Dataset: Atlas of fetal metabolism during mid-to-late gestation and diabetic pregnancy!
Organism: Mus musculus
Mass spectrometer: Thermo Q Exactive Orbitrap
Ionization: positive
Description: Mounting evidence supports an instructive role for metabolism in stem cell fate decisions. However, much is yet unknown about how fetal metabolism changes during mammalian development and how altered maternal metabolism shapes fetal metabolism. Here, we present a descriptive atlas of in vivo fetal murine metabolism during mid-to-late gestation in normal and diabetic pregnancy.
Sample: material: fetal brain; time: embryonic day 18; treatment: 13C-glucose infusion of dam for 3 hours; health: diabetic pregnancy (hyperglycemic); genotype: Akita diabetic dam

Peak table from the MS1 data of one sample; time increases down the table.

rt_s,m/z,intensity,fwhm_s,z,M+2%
1179,90.1111,7.1e3,241,-,-
1179,218.9839,6.7e3,262,-,-
1179,258.1561,5.8e3,273,-,-
1179,235.9773,4.9e3,252,-,-
1179,358.8872,3.8e3,81,-,-
1179,169.0857,3.7e3,56,-,-
1183,212.0142,5.1e4,17,1,-
1183,72.0814,3.4e4,241,-,-
1183,142.0054,2.2e4,283,-,-
1183,178.9684,1.4e4,269,-,-
1183,195.9738,9.0e3,266,-,-
1183,179.0274,7.1e3,269,-,-
1183,437.8978,6.9e3,262,-,-
1183,280.9831,6.0e3,248,-,-
1183,223.9797,5.8e3,252,-,-
1183,154.0860,4.0e3,60,-,-
1186,300.9225,1.2e4,286,-,-
1186,102.0133,7.7e3,318,-,-
1186,321.9119,5.6e3,255,-,-
1186,319.9290,4.9e3,255,-,-
1186,116.1072,4.5e3,63,-,-
1186,112.0759,4.1e3,49,-,-
1186,187.1326,3.9e3,18,-,-
1186,161.0919,3.8e3,56,-,-
1189,180.0442,3.2e4,331,-,-
1189,162.0704,1.2e4,322,-,-
1189,212.0731,6.8e3,46,-,-
1189,113.0711,4.5e3,42,-,-
1189,286.2006,4.3e3,77,-,-
1189,176.1279,3.7e3,56,-,-
1193,166.0642,2.4e4,331,-,-
1193,165.0702,7.8e3,318,-,-
1193,342.1690,4.3e3,73,-,-
1193,159.1014,3.6e3,31,-,-
1193,185.1535,3.3e3,63,-,-
1196,120.0237,1.6e4,322,-,-
1196,370.2326,4.4e3,21,-,-
1200,219.9825,3.5e4,276,-,-
1200,145.0187,1.9e4,366,-,-
1200,155.9900,7.7e3,276,-,-
1200,114.0551,7.4e3,339,-,-
1200,240.0476,7.2e3,273,-,-
1200,82.0143,6.9e3,297,-,-
1200,144.0428,6.8e3,294,-,-
1200,199.0141,5.2e3,266,-,-
1200,201.0298,4.0e3,28,-,-
1200,216.1594,3.6e3,94,-,-
1200,164.0244,3.5e3,31,-,-
1203,277.9569,1.3e4,282,-,-
1203,121.9731,5.7e3,269,-,-
1203,118.0727,5.5e3,81,-,-
1203,224.9409,4.3e3,35,-,-
1207,222.9458,8.1e3,273,-,-
1207,160.1079,3.9e3,53,-,-
1207,117.0911,3.4e3,21,-,-
1210,212.1189,8.1e3,77,-,-
1210,352.9706,5.0e3,244,-,-
1210,298.9210,4.2e3,42,-,-
1210,104.0988,4.2e3,56,-,-
1210,213.1799,3.6e3,46,-,-
1214,89.1078,1.4e5,248,-,-
1214,274.9932,2.9e4,292,-,-
1214,203.0062,9.3e3,273,-,-
1214,283.2817,4.0e3,53,-,-
1217,212.0619,4.7e4,49,-,-
1217,212.1245,1.9e4,21,-,-
1217,124.0411,1.3e4,314,-,-
1217,217.0065,5.6e3,255,-,-
1221,171.0883,4.8e3,70,-,-
1221,288.1951,4.1e3,88,-,-
1221,91.0542,4.0e3,46,-,-
1221,405.1983,3.7e3,21,-,-
1225,197.0166,9.1e4,293,-,-
1225,212.1146,7.9e3,28,-,-
1225,275.9561,4.9e3,160,-,-
1225,254.0631,3.5e3,63,-,-
1228,273.9594,5.6e4,289,-,-
1228,195.9825,3.5e4,283,-,-
1228,216.0476,1.2e4,269,-,-
1228,403.9368,1.2e4,261,-,-
1228,138.0704,6.2e3,202,-,-
1232,122.9699,5.8e3,269,-,-
1232,223.9539,5.6e3,262,-,-
1232,445.0540,3.9e3,45,-,-
1235,212.1311,3.2e4,21,-,-
1235,196.9666,1.1e4,279,-,-
1235,437.9239,8.4e3,272,-,-
1235,84.0813,4.1e3,25,-,-
1238,212.1283,5.1e4,88,-,-
1238,233.9672,1.8e4,279,-,-
1238,275.9774,5.8e3,255,-,-
1238,118.1004,5.8e3,77,-,-
1238,304.9860,5.4e3,238,-,-
1238,360.9015,4.8e3,248,-,-
1242,198.0007,3.5e4,300,-,-
1242,294.0245,7.5e3,282,-,-
1242,352.9366,4.2e3,122,-,-
1242,277.9697,3.8e3,70,-,-
1242,305.9349,3.4e3,28,-,-
1246,212.0592,4.4e4,52,-,-
1246,220.1772,4.9e3,153,-,-
1246,232.1175,3.9e3,104,-,-
1246,171.0532,3.8e3,73,-,-
1246,180.9638,3.6e3,94,-,-
1249,274.9588,7.0e3,273,-,-
1249,237.0008,4.2e3,101,-,-
1249,438.8388,3.6e3,45,-,-
1252,133.0971,1.7e4,244,-,-
1252,370.2326,3.9e3,52,-,-
1256,199.9798,1.1e4,266,-,-
1256,245.0193,1.1e4,266,-,-
1256,375.9243,7.9e3,259,-,-
1259,251.9776,2.3e4,296,-,-
1259,419.9141,9.4e3,244,-,-
1259,212.1399,6.7e3,31,-,-
1259,216.1228,3.9e3,48,-,-
1259,88.0583,3.7e3,66,-,-
1259,264.9332,3.6e3,31,-,-
1259,359.9468,3.5e3,59,-,-
1263,347.9805,5.0e3,244,-,-
1263,161.0499,4.5e3,55,-,-
1263,204.1594,3.9e3,132,-,-
1263,184.1331,3.9e3,73,-,-
1263,225.1227,3.7e3,97,-,-
1263,161.0919,3.6e3,48,-,-
1266,212.1048,3.6e4,345,-,-
1266,215.9732,1.7e4,269,-,-
1266,335.9062,5.1e3,255,-,-
1266,201.9932,4.7e3,45,-,-
1266,101.0600,4.0e3,93,-,-
1266,227.0624,3.9e3,42,-,-
1269,119.0397,1.2e5,322,-,-
1269,269.0039,1.7e4,247,-,-
1269,188.0916,4.8e3,170,-,-
1269,159.1014,3.8e3,31,-,-
1269,150.0265,3.6e3,42,-,-
1269,138.0547,3.5e3,28,-,-
1277,188.1754,3.9e4,104,-,-
1277,196.1176,5.4e3,322,-,-
1277,143.0107,4.5e3,83,-,-
1277,104.0989,4.2e3,97,-,-
1280,212.1753,5.9e4,48,-,-
1280,286.2006,4.2e3,62,-,-
1280,84.0813,3.4e3,34,-,-
1284,212.0150,4.7e4,31,-,-
1284,282.9245,6.6e3,255,-,-
1284,118.0057,6.3e3,266,-,-
1284,290.2681,3.5e3,49,-,-
1287,212.0598,4.2e4,31,-,-
1287,359.9210,9.5e3,269,-,-
1287,176.1278,3.7e3,79,-,-
1290,212.0116,5.0e4,31,1,-
1290,285.1994,4.4e3,45,-,-
1290,189.1786,4.4e3,59,-,-
1294,258.9279,5.0e3,251,-,-
1294,260.9426,4.7e3,184,-,-
1294,161.9986,4.3e3,31,-,-
1297,251.9928,5.1e3,227,-,-
1297,139.9819,4.5e3,107,-,-
1297,200.1641,3.8e3,31,-,-
1301,212.0633,3.9e4,24,-,-
1301,247.9825,2.0e4,272,-,-
1301,453.9019,9.1e3,268,-,-
1301,118.0523,5.2e3,114,-,-
1301,171.0881,4.4e3,24,-,-
1301,159.1014,3.7e3,73,-,-
1304,212.1298,4.3e4,14,-,-
1304,163.0292,1.9e4,322,-,-
1304,277.9715,4.4e3,111,-,-
1308,212.1273,5.1e4,59,-,-
1308,139.0292,1.1e4,233,-,-
1308,162.0451,1.1e4,286,-,-
1308,221.0229,6.3e3,248,-,-
1308,118.1002,5.4e3,45,-,-
1308,84.0449,4.5e3,149,-,-
1308,289.9573,4.0e3,31,-,-
1308,113.0711,3.8e3,90,-,-
1311,212.0152,3.7e4,31,-,-
1311,281.9699,8.1e3,259,-,-
1311,177.0856,3.4e3,38,-,-
1315,139.0177,1.6e5,314,-,-
1315,250.9936,4.3e4,286,-,-
1315,143.0301,8.1e3,266,-,-
1315,259.9622,7.1e3,262,-,-
1315,341.9370,6.7e3,241,-,-
1315,173.1362,5.4e3,287,-,-
1315,342.1689,3.8e3,62,-,-
1318,212.1777,5.1e4,31,-,-
1318,203.9932,1.1e4,273,-,-
1318,143.0483,1.0e4,287,-,-
1318,219.9708,8.7e3,259,-,-
1318,191.0272,5.0e3,195,-,-
1318,271.0897,4.6e3,139,-,-
1318,96.0240,4.0e3,139,-,-
1318,288.1949,4.0e3,97,-,-
1318,205.1180,3.6e3,24,-,-
1321,325.9597,1.2e4,266,-,-
1321,263.9599,6.2e3,251,-,-
1321,256.9751,4.2e3,76,-,-
1321,171.9591,3.6e3,17,-,-
